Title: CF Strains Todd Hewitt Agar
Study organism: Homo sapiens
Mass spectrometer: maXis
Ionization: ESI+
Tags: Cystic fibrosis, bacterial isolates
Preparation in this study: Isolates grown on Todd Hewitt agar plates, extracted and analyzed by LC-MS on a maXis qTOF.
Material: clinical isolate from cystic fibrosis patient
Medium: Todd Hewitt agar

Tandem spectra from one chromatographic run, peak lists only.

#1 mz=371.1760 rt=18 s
195.0793 100
254.1167 73
118.0666 51
140.0441 31
194.0953 27
196.0805 21
257.0562 16
167.0888 15
176.0341 11
255.1195 10
162.0253 10
237.0922 9
119.0689 7
146.0340 6
210.0148 6
177.0330 6
166.1054 6
256.1237 5
96.0625 5
257.1126 5
117.0087 5
97.0596 4

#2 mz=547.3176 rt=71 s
547.3185 100
202.0787 20
229.1180 20
188.0669 18
129.1032 17
230.1107 16
419.2238 16
111.0488 16
246.1258 16
332.1453 15
201.1303 15
143.1019 14
344.1842 13
376.1850 13
114.0923 13
345.2113 13
358.1777 13
187.1068 13
402.1705 13
528.2615 13
530.3040 13
528.2258 13

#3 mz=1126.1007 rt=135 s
205.0935 100
188.0700 68
189.0736 25
227.0817 16
457.7104 12
922.0111 11
188.1090 11
455.2343 11
927.2728 11
509.1325 10
145.0491 10
202.1129 10
415.2401 10
354.1548 10
394.1623 10
146.0589 9
473.1925 9
757.2885 9
279.1273 9
784.3814 9
409.1864 9
487.2983 9

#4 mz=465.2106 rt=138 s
188.0692 100
146.0582 37
205.0953 18
189.0732 18
159.0901 10
144.0798 8
136.0743 6
145.0843 6
170.0580 5
207.0716 5
131.0001 5
279.0646 5
188.1163 4
132.1008 4
320.1494 4
241.1185 4
177.0090 4
238.1392 3
103.8520 3
385.1914 3
141.0665 3
96.0450 3

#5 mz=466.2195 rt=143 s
188.0705 100
146.0588 27
189.0711 25
205.0976 18
144.0783 13
159.0938 13
136.0737 8
118.0689 7
190.0739 7
147.0633 6
245.0845 6
130.0674 6
421.2038 6
110.0719 6
466.2230 6
239.1158 5
251.1318 5
120.0848 5
135.0499 5
215.1356 5
141.0995 4
162.0899 4

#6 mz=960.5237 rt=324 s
441.3717 100
423.3566 59
424.3628 58
207.1726 31
162.0471 27
617.4111 26
339.0866 25
442.3798 25
383.3331 24
233.1896 24
443.3830 22
217.1946 21
177.0400 20
599.4006 20
321.0788 20
163.0578 19
116.0844 19
484.9799 18
191.1752 18
289.1132 17
159.0302 16
172.0354 16

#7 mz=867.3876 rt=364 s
437.1926 100
453.1831 39
438.1952 36
454.1951 13
439.1512 13
439.2152 10
419.2197 9
676.3985 9
438.2560 9
402.9890 9
727.9879 8
165.1594 8
553.0112 8
693.4523 8
528.1237 8
230.9245 8
290.2603 8
188.9608 7
452.4141 7
535.1043 7
623.5289 7
206.9146 7

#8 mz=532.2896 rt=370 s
437.1943 100
438.1982 40
119.0841 13
439.2014 8
118.0844 5
287.0385 4
441.2080 3
115.0868 3

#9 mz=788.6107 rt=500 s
184.0720 100
603.5357 29
520.2496 17
60.9783 15
95.0890 15
244.1249 15
174.9943 13
379.3346 13
457.3321 13
207.9997 12
135.1193 12
646.4658 12
185.0759 12
572.5105 12
604.5368 12
117.0932 11
784.3873 11
785.3118 11
193.1179 11
431.2014 11
602.8738 11
590.9745 11

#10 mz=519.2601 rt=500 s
519.2609 100
363.1708 35
307.1154 11
433.3224 9
246.9756 9
265.0459 9
500.8157 8
353.0976 7
308.1883 7
321.2396 7
510.0535 7
391.8931 6
367.2028 6
252.0494 6
303.1937 6
419.2325 6
463.4838 6
515.3487 6
310.1002 6
405.3395 6
429.3589 6
321.2788 6

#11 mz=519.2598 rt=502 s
519.2612 100
363.1729 33
251.0520 21
308.1049 15
361.2986 13
480.6989 12
134.9991 12
242.8995 11
365.1725 11
508.6168 11
116.0757 11
419.2265 11
457.3830 11
517.2430 11
509.3344 10
323.9812 10
450.6903 9
352.0555 9
165.0622 9
211.1336 9
244.1217 9
275.2292 9

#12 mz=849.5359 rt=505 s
519.2625 100
520.2715 32
311.2703 19
847.5095 19
244.2277 18
299.2499 18
521.2708 17
163.0763 16
136.0477 15
229.2210 15
292.3097 14
87.0451 14
326.1141 14
517.3296 14
378.3444 14
758.4222 14
805.0330 13
525.0174 13
673.0528 13
628.2739 13
807.9800 13
285.2427 13

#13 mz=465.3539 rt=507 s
465.3527 100
368.3533 11
353.2263 7
328.3214 7
311.2890 6
97.1039 5
93.0682 5
112.1157 5
133.0865 5
107.0817 4
143.9331 4
353.2741 4
137.0696 4
385.1798 4
325.8766 4
86.0966 4
462.4731 4
266.1013 4
440.8311 4
97.0647 3
186.9085 3
354.2287 3

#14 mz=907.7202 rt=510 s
465.3514 100
466.3561 17
412.1309 10
613.9505 10
335.2486 10
186.1186 9
812.5571 8
172.0353 8
258.8904 8
520.2405 8
209.1941 8
331.9880 7
203.1203 7
551.5068 7
720.7272 7
792.4083 7
391.4557 7
357.1128 7
605.5294 7
591.5400 6
300.8095 6
302.2524 6

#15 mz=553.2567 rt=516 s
553.2570 100
420.1887 23
419.1777 16
441.2407 11
149.0192 11
135.0754 9
87.0437 9
162.0509 9
475.3790 9
346.7752 9
135.0061 8
346.3053 8
442.1473 8
306.2539 8
450.8297 8
294.0829 8
415.2848 8
421.1943 8
491.3574 8
340.3235 8
405.1628 8
353.1680 7

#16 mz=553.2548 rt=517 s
553.2557 100
470.9719 12
419.1831 12
462.0540 11
107.0899 11
242.1407 11
117.0909 10
327.2091 10
297.2922 10
466.3584 9
162.0468 9
135.1168 9
284.2926 9
512.9968 9
538.5162 8
280.9540 8
511.2603 8
535.3287 8
204.8121 8
371.1051 8
537.2530 8
137.8316 8

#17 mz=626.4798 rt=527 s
283.2599 100
284.2671 79
133.0820 24
184.0793 18
263.1168 16
164.0269 15
538.9415 15
461.2345 14
175.0995 14
239.2420 14
435.2189 14
439.3760 13
167.9737 13
327.2851 13
297.8996 13
268.9629 12
89.0582 12
285.2693 12
374.9758 12
384.9499 11
327.8356 11
325.2240 11

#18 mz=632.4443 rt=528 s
632.4405 100
363.3154 18
157.0229 16
99.0806 15
519.1346 14
184.0685 13
285.2658 13
215.9091 13
160.1194 13
135.0043 12
375.1837 12
233.0985 12
626.8936 12
344.6794 12
245.8767 11
461.2942 11
510.4028 11
285.2356 11
117.0910 10
508.4241 10
150.1351 10
242.2803 10

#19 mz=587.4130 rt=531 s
587.4158 100
82.9461 19
283.2587 16
341.2157 15
250.1819 14
280.1523 13
271.1652 13
460.5225 13
330.2594 12
447.0774 12
129.1060 12
219.0992 11
461.0431 11
200.8069 11
184.8896 10
229.1127 10
479.2929 10
414.2125 10
132.1071 10
204.0538 10
239.1501 10
191.1397 9

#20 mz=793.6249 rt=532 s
250.1769 100
266.1736 66
221.1752 55
408.3103 42
184.0752 42
220.1687 25
236.1641 24
362.3014 22
207.9984 20
222.1784 18
206.1553 17
185.0779 16
133.0845 14
135.0040 14
178.0823 14
283.1516 14
406.2903 14
248.1508 13
178.1194 13
223.1847 13
409.3222 13
108.0386 12

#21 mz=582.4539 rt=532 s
283.2624 100
284.2635 20
439.3783 15
123.0418 15
291.1554 14
285.2815 14
153.8236 14
169.1587 13
283.2936 13
141.1259 13
177.0777 13
276.1968 13
252.1383 13
131.0718 12
298.2436 12
215.1623 11
293.1737 11
297.2006 11
352.8547 11
177.1100 11
226.2182 11
504.8498 11

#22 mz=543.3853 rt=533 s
543.3849 100
541.5409 14
87.0492 10
284.2872 9
302.3006 8
289.0285 7
508.0654 7
179.1260 7
311.2894 7
541.4409 7
309.0886 7
266.2182 6
283.2607 6
474.4516 6
346.2680 6
189.1629 6
289.1738 6
362.7472 6
486.0045 6
192.1328 6
256.2650 6
284.3230 6

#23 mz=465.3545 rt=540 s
465.3542 100
353.2277 27
353.1684 14
368.3504 13
294.3321 13
329.3134 12
447.0982 12
419.9041 11
427.2850 11
321.0934 11
331.2137 11
213.0795 10
120.1199 10
315.1879 10
162.0447 10
255.1332 10
445.2926 10
225.0416 9
304.9510 9
212.0390 9
355.0800 9
463.3492 9

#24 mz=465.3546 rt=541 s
465.3531 100
354.2308 7
209.0849 6
436.7424 6
175.0312 6
442.7788 6
232.2101 5
294.9187 5
353.2673 5
360.3094 5
235.1273 5
157.0777 5
189.8773 5
370.1987 5
313.7828 5
334.9394 5
123.1199 4
382.2829 4
84.0796 4
204.0564 4
267.3028 4
360.8266 4

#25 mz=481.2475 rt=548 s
481.2463 100
425.1870 25
275.0823 25
237.0547 15
197.1025 14
349.1411 14
447.3205 13
241.8937 13
236.0488 12
427.1941 12
182.8945 12
426.1849 11
414.2321 11
348.2835 11
80.9467 10
129.0696 10
202.0903 10
253.0637 10
479.5360 10
177.0886 9
119.8498 9
275.1237 8

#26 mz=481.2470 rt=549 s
481.2480 100
425.1810 14
426.1874 10
319.8937 8
348.1352 8
447.3542 8
275.1040 8
233.1623 7
275.0791 7
309.9702 7
405.2108 7
87.0418 7
228.7545 7
381.2924 7
461.2644 7
467.8887 7
346.2423 6
311.2489 6
479.2618 6
121.0541 6
190.8318 6
377.1039 6

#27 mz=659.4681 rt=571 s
659.4658 100
299.2577 17
312.2972 12
199.1929 9
133.1096 8
258.1170 7
294.7925 7
433.4087 7
313.1528 7
656.4591 6
184.0686 6
432.2961 6
151.0696 6
462.4095 6
279.1481 6
324.0637 6
261.2436 6
155.0241 6
155.1578 6
334.8885 6
175.1496 6
534.3137 6

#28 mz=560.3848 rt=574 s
403.2022 100
459.2645 55
515.3214 34
404.2012 31
347.1355 31
516.3335 23
517.3329 17
461.2754 14
346.0019 13
460.2706 11
385.1904 10
191.1120 10
348.1423 10
516.4141 10
375.6537 10
253.0921 9
442.2701 9
463.3973 9
290.7277 9
291.1040 9
308.1388 9
451.1632 9

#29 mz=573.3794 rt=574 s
571.4168 100
176.0663 24
347.1433 22
165.1567 17
450.9690 15
447.2406 15
199.0918 15
100.0248 14
102.0670 14
445.1913 14
364.2747 13
531.3078 13
391.1253 13
404.2828 13
403.1955 12
469.3259 12
239.2297 12
297.2858 12
437.8896 12
527.3636 12
571.4984 12
409.1527 12

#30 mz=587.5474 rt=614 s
587.5500 100
255.2282 10
97.0726 9
290.2127 8
189.1220 8
280.8477 8
503.4608 8
208.9555 7
285.0342 7
325.2749 7
249.1449 7
287.0044 7
305.2111 7
585.3386 7
296.9020 7
309.9666 7
319.2291 7
535.4674 7
551.9923 6
543.4088 6
96.1152 6
281.2843 6

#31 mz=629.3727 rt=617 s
629.3757 100
627.4611 19
626.4112 17
394.2455 17
327.9149 16
217.1583 16
185.8801 15
606.6530 15
626.5059 15
123.0483 15
426.3442 14
99.0767 13
320.2245 13
626.4269 13
167.1427 13
342.7689 13
459.2985 13
586.3830 13
223.0627 12
378.3365 12
509.4738 12
206.1461 11

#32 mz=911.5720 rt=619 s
911.5743 100
909.5673 26
283.2250 16
131.0512 16
516.7734 16
429.2884 15
337.2757 15
120.9645 15
383.1348 14
521.1481 14
312.2598 13
452.2832 13
547.4778 13
476.6805 13
384.7708 12
745.4890 12
546.2490 12
695.4871 12
862.9323 12
270.9850 12
273.2082 12
311.2632 12

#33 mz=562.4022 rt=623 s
363.1715 100
310.3080 43
559.5170 39
364.1747 37
419.2334 30
282.2783 26
299.3036 24
559.3776 21
309.3298 20
327.3335 19
475.2980 17
251.0463 15
420.2471 14
307.1105 14
281.2928 13
560.5148 13
311.3055 11
308.1076 11
476.2992 11
283.2810 10
381.1836 9
364.2339 8

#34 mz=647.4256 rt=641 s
647.4249 100
592.3553 27
608.3931 19
645.5321 18
507.4376 18
479.9504 16
213.0766 15
317.1800 15
609.2795 14
200.1173 13
403.4845 13
81.0703 13
110.0689 13
226.9634 13
313.2693 13
412.0266 13
223.1491 12
137.1304 12
570.4963 12
293.9947 12
409.9753 11
313.1884 11

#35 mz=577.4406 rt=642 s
577.4409 100
349.2377 22
575.4792 17
293.2027 16
309.3230 15
86.0930 15
87.0418 14
137.1349 14
425.1997 14
575.5349 14
331.0144 13
285.1115 13
294.2090 13
363.2360 13
149.1357 13
574.3480 13
313.2055 12
293.0678 11
347.0789 11
459.3708 11
176.0689 11
210.0317 11

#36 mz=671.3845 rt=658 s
671.3855 100
120.9626 11
483.2230 11
249.0987 10
411.2609 10
311.2977 10
166.0936 9
261.1640 9
284.2850 9
134.9973 9
606.3021 9
299.2987 9
501.9158 9
556.2994 9
371.3136 8
87.0458 7
117.0893 7
252.0157 7
457.9459 7
669.4283 6
554.4255 6
123.0376 6

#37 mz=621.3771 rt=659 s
619.3692 100
313.1800 41
427.1503 21
89.1129 20
553.3962 20
271.2213 19
554.3935 18
314.1945 17
558.9658 16
485.3360 15
294.2031 15
105.0023 14
606.1553 14
199.1289 14
555.3807 14
619.4338 14
498.2128 13
287.2108 13
314.8668 13
527.3533 13
480.4259 13
483.4066 13

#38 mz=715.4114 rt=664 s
669.4088 100
670.3990 98
184.0727 62
154.8860 28
300.8175 24
671.3846 22
185.1172 21
294.2885 20
311.2571 20
195.0059 20
163.1196 19
283.2191 18
713.5360 18
144.0674 17
304.9761 17
313.2735 17
675.0468 17
168.0697 16
281.0554 16
339.2840 16
535.2946 16
653.4672 16

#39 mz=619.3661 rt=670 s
619.3657 100
617.4860 39
616.5809 37
563.0048 26
573.3748 22
495.4338 17
554.3965 17
617.5670 15
242.8597 15
479.9069 15
485.3221 15
559.5398 15
279.2680 14
561.4446 14
617.4071 14
271.2350 14
310.1176 14
369.1786 14
557.4854 14
191.0903 13
226.9005 13
97.0669 13

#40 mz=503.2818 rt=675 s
503.2847 100
457.2766 28
184.8893 18
222.9735 16
374.1563 16
458.2785 16
296.9019 15
148.0331 15
162.0459 15
152.0852 14
415.2482 13
196.9769 13
462.3567 13
467.2953 13
398.0951 12
437.2035 12
176.0362 11
411.3401 11
455.6670 11
254.8662 11
448.2795 11
500.2883 11

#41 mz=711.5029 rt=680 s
711.4997 100
120.9693 13
455.2618 12
270.9761 12
264.1993 9
608.4026 9
668.4573 9
176.0670 8
293.2869 8
399.3156 8
571.3196 8
81.0687 8
303.1495 8
316.9720 7
612.4960 7
90.9748 7
175.0345 7
183.0674 7
269.2380 7
314.0271 7
216.9131 7
461.4030 7

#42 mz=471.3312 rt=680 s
471.3280 100
287.1703 31
135.0009 27
469.3299 25
288.1788 17
240.9125 14
121.0984 14
201.9584 13
224.8784 13
469.3835 13
173.9605 12
177.1237 12
344.2529 12
183.0970 11
297.1843 11
435.2209 10
374.2272 10
307.1813 9
468.7812 9
158.9626 9
425.3244 9
427.2658 9

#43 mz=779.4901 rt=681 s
711.5029 100
712.5119 39
185.0466 15
650.4108 14
117.0935 12
200.1203 12
537.2983 11
448.2976 11
723.4802 11
579.4201 11
158.9272 10
315.0102 10
777.5816 10
137.1352 10
575.1548 10
777.5306 10
148.9322 9
89.0566 9
134.9972 9
173.0751 9
356.0176 9
197.1840 9

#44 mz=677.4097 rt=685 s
677.4045 100
674.0070 20
195.0983 20
199.1369 18
287.1831 17
614.9906 17
349.2713 17
268.1714 16
342.8698 16
134.9997 15
147.1156 15
176.0637 15
313.2767 15
174.0490 15
318.9985 14
299.2578 14
524.5784 14
99.0807 14
495.2850 14
242.9803 14
288.0833 13
296.9022 13

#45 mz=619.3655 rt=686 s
619.3630 100
90.9783 21
616.5848 20
107.9806 16
365.0228 16
244.9582 15
184.8915 15
496.4559 15
172.9780 14
617.4521 14
144.0741 14
616.7024 14
351.2431 14
455.2049 14
169.0034 13
176.0701 13
374.1374 13
465.3639 13
291.2331 13
242.2742 12
308.8443 12
573.3534 12

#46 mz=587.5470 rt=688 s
587.5481 100
314.9988 13
158.9644 11
162.0471 8
459.3239 7
256.9207 7
469.3390 7
585.4662 7
177.0701 6
323.9169 6
139.1255 6
368.2696 6
319.2469 6
432.8997 6
493.4836 6
584.3580 6
338.9533 6
135.0087 5
556.1805 5
184.8921 5
336.9360 5
494.8403 5

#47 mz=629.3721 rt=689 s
629.3726 100
585.4023 14
200.9557 12
293.2056 11
111.1159 9
241.1705 9
184.9784 9
453.4754 9
109.1030 9
347.2155 9
465.3332 8
160.0313 8
627.2892 8
122.9842 8
183.0637 8
249.1949 8
265.2588 7
322.2336 7
401.0274 7
446.8241 7
627.3543 7
96.9178 7

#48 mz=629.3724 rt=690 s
629.3718 100
226.9463 5
293.2049 5
132.9879 3
349.2331 3
178.0105 3
245.1106 3
373.0078 3
440.2101 3
296.2449 3
135.0027 3
200.9616 3
293.2620 3
501.3713 3
553.8297 3
201.1082 3
434.1706 3
175.0260 3
300.9683 3
438.9514 3
496.5091 2
498.2837 2

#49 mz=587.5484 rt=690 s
587.5483 100
341.1162 7
385.1959 6
156.9881 6
565.3745 6
383.2787 6
176.0690 6
115.0799 6
473.3746 6
86.0930 5
134.0217 5
192.0366 5
282.2656 5
496.8679 5
218.9137 5
500.2991 5
383.1075 5
483.8600 5
571.7452 5
291.2840 5
314.9919 5
501.4292 5

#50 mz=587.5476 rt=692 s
587.5481 100
312.0067 6
175.0363 6
435.9406 6
392.2149 6
497.7141 5
234.9413 5
193.1205 5
355.8965 5
411.1304 5
216.9150 5
382.7414 5
585.5114 5
585.6028 5
483.5753 5
487.3333 5
172.9673 5
177.0673 5
409.9019 5
82.9423 4
101.0812 4
314.9527 4

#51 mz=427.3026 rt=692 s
427.2998 100
134.9996 34
134.0192 22
249.1542 21
387.3170 20
184.8784 19
309.2739 19
425.2198 19
89.0601 18
214.0407 18
96.0782 17
175.0363 17
241.1366 17
371.2012 17
216.9296 16
235.0296 16
226.9449 16
425.3510 16
385.2228 15
189.0426 15
389.3540 15
354.2071 14

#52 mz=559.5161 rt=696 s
559.5186 100
134.9990 15
515.3137 14
132.9847 11
184.1357 11
247.2061 11
216.9265 10
226.9460 10
176.0742 10
354.9592 9
355.2140 9
388.2209 9
310.3548 9
171.0639 9
445.3124 9
363.9367 9
354.9030 9
474.2650 9
134.0122 9
451.8765 8
524.3696 8
140.0436 8

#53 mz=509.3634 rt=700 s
509.3608 100
469.3802 33
470.3811 24
287.1713 21
283.2643 17
135.0030 13
141.9442 11
170.8720 11
371.2211 11
138.1426 10
196.1801 10
494.2397 10
274.2708 10
226.9544 10
102.0933 10
163.0509 9
392.8538 9
177.0730 9
109.9708 9
374.7570 9
132.9905 8
288.1814 8

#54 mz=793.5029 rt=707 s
725.5181 100
726.5207 42
793.5008 22
727.5235 15
497.3099 12
747.5128 9
424.0540 6
416.9203 6
729.8307 6
286.0396 5
628.0859 5
150.0616 5
185.0414 5
209.1120 5
496.8294 5
537.3608 5
153.0876 5
206.1381 5
321.1332 5
660.6263 5
119.0831 5
132.0959 5

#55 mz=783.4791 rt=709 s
725.5181 100
726.5172 64
533.3314 15
725.6182 14
727.5278 12
199.1235 11
152.0956 11
239.1354 11
471.2852 11
200.1290 10
186.1329 10
125.1303 10
508.6728 10
747.0148 9
87.0440 9
145.0833 9
497.2686 9
175.1397 9
498.3020 9
629.0983 9
763.0139 9
194.1228 8

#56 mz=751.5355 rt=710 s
751.5374 100
200.1375 15
641.4540 15
709.3779 15
167.0868 14
656.0770 13
305.1221 13
470.2828 13
137.1098 13
554.9926 13
165.1114 13
587.5431 12
97.1024 12
226.9430 12
265.2472 12
161.0850 12
169.1229 12
311.2607 11
590.5372 11
87.0440 11
177.1184 11
166.0924 11

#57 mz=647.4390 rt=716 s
608.4157 100
609.4230 26
535.3362 21
479.2685 15
632.4131 15
99.0802 14
267.2009 13
312.1742 12
183.0416 12
631.5386 12
132.0995 11
307.2344 11
530.3881 11
564.4505 11
579.4641 11
603.2569 11
285.2378 11
465.2674 10
480.9542 10
330.1780 10
521.4542 10
591.4106 10

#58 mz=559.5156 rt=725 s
559.5148 100
90.9751 13
557.4359 12
338.9532 12
197.1137 11
515.3168 11
465.2650 10
536.8713 10
216.9268 10
243.0452 10
135.1147 10
363.4216 9
176.0675 9
557.5596 9
491.5644 9
497.2133 9
534.0423 9
557.4679 8
499.3655 8
525.3631 8
188.9771 8
201.1194 8

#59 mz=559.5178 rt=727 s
559.5139 100
90.9747 14
105.0695 13
177.1076 13
515.3216 13
132.9953 12
365.2440 11
549.3210 11
135.0093 11
226.8499 11
372.2220 11
184.8953 10
162.0514 10
247.1384 10
284.2603 9
516.3287 9
286.0664 9
349.8482 9
359.2734 9
517.1181 9
176.0641 9
280.2592 9

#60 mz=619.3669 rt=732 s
619.3657 100
616.5766 34
603.5334 30
342.9620 26
208.1318 23
216.9258 22
617.3792 21
380.1445 21
451.9789 20
516.3443 18
262.9397 18
157.1227 18
545.0603 18
616.5150 18
158.9671 18
105.0652 17
311.0037 17
162.0472 17
278.8958 17
155.0266 17
429.7252 17
177.0623 16

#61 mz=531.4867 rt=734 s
531.4875 100
135.0023 16
120.0854 11
226.2098 11
529.3781 11
90.9786 11
184.8820 11
150.0700 10
391.1898 10
283.2618 9
162.0477 9
277.1035 9
528.2261 9
158.9525 9
161.0143 9
314.2842 9
426.7974 8
132.9908 8
351.1176 8
176.0828 7
230.7864 7
490.5576 7

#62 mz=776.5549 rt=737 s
776.5593 100
135.0029 22
648.5453 20
595.5993 16
631.0623 16
655.9271 15
720.4553 15
360.9335 14
774.3479 14
710.4800 14
186.0712 13
762.2422 13
131.0365 13
573.8485 13
207.9925 13
226.9644 13
646.5384 13
178.0728 12
385.2164 12
663.8065 12
148.9915 12
127.9869 11

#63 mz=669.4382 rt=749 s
669.4438 100
226.9486 32
535.4357 28
87.0458 20
270.9745 18
537.3248 16
399.0275 16
324.2509 15
83.0839 15
667.4032 15
200.9254 15
536.4359 14
268.9671 14
261.1744 13
162.9980 12
531.9836 12
224.2377 12
533.3233 12
667.3626 12
667.5668 12
176.0669 11
294.9402 11
